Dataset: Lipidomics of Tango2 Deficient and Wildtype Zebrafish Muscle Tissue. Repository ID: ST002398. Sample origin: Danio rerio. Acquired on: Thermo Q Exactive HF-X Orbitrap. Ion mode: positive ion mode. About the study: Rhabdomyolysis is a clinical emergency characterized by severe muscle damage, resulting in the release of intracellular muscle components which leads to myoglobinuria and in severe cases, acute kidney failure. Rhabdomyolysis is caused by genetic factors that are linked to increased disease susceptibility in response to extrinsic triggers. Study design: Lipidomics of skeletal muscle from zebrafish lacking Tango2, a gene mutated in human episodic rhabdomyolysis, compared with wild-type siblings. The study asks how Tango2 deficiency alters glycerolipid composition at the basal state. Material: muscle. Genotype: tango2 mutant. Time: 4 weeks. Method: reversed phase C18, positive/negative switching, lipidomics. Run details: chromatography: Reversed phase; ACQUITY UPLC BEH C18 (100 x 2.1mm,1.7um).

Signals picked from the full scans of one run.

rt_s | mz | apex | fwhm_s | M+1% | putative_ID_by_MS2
919 | 928.8339 | 1.7e8 | 13 | 67 | TG 56:4, C59H106O6 [M+NH4]+
919 | 1004.8658 | 2.9e7 | 12 | 69 | C65H114NO6+
921 | 633.5824 | 2.8e7 | 8 | 46 |
922 | 864.8032 | 1.6e8 | 12 | 60 | TG 51:1, C54H102O6 [M+NH4]+
922 | 591.5357 | 9.1e7 | 12 | 45 | C38H71O4+
922 | 565.5201 | 7.3e7 | 13 | 41 | C36H69O4+
922 | 978.8505 | 5.5e7 | 9 | 71 | C63H112NO6+
922 | 607.5641 | 3.0e7 | 13 | 44 |
922 | 719.6348 | 2.7e7 | 7 | 49 |
922 | 869.7585 | 2.4e7 | 13 | 72 | C54H102O6 [M+Na]+
923 | 838.7876 | 7.1e7 | 12 | 57 | TG 49:0, C52H100O6 [M+NH4]+
925 | 890.8190 | 1.6e8 | 13 | 62 | TG 53:2, C56H104O6 [M+NH4]+
925 | 895.7739 | 2.5e7 | 13 | - | C56H104NaO6+
927 | 916.8350 | 5.8e7 | 15 | 66 | TG 55:3, C58H106O6 [M+NH4]+
933 | 369.3523 | 5.9e7 | 7 | 30 | C27H45+
933 | 942.8506 | 3.6e7 | 9 | 68 |
937 | 631.5669 | 5.6e7 | 9 | 43 | C41H75O4+
938 | 904.8344 | 5.0e8 | 9 | 63 | TG 54:2, C57H106O6 [M+NH4]+
938 | 605.5510 | 3.4e8 | 8 | 42 |
938 | 603.5357 | 1.3e8 | 9 | 43 | C39H71O4+
938 | 909.7894 | 6.5e7 | 9 | 64 |
939 | 878.8187 | 5.1e8 | 8 | 62 | TG 52:1, C55H104O6 [M+NH4]+
939 | 930.8499 | 1.8e8 | 9 | 68 |
939 | 577.5199 | 1.6e8 | 8 | 41 | C37H69O4+
939 | 883.7737 | 6.9e7 | 8 | 65 | C55H104O6 [M+Na]+
939 | 633.5822 | 4.4e7 | 8 | 43 | C41H77O4+
939 | 982.8807 | 3.8e7 | 13 | 86 | C63H116NO6+
939 | 657.5825 | 2.5e7 | 11 | 50 |
941 | 579.5353 | 2.0e8 | 7 | 40 |
941 | 852.8028 | 1.9e8 | 7 | 59 |
941 | 551.5042 | 7.4e7 | 8 | 39 | C35H67O4+
941 | 857.7582 | 2.4e7 | 7 | 70 |
943 | 956.8659 | 7.9e7 | 15 | 66 | TG 58:4, C61H110O6 [M+NH4]+
945 | 1006.8819 | 3.2e7 | 8 | 74 | TG 62:7, C65H112O6 [M+NH4]+
952 | 892.8348 | 5.4e7 | 14 | 62 | TG 53:1, C56H106O6 [M+NH4]+
953 | 866.8194 | 3.7e7 | 12 | 59 |
953 | 944.8666 | 3.7e7 | 11 | 67 | TG 57:3, C60H110O6 [M+NH4]+
954 | 918.8509 | 4.4e7 | 14 | 62 | TG 55:2, C58H108O6 [M+NH4]+
962 | 932.8660 | 9.3e7 | 12 | 68 | TG 56:2, C59H110O6 [M+NH4]+
964 | 633.5828 | 4.5e7 | 8 | 44 |
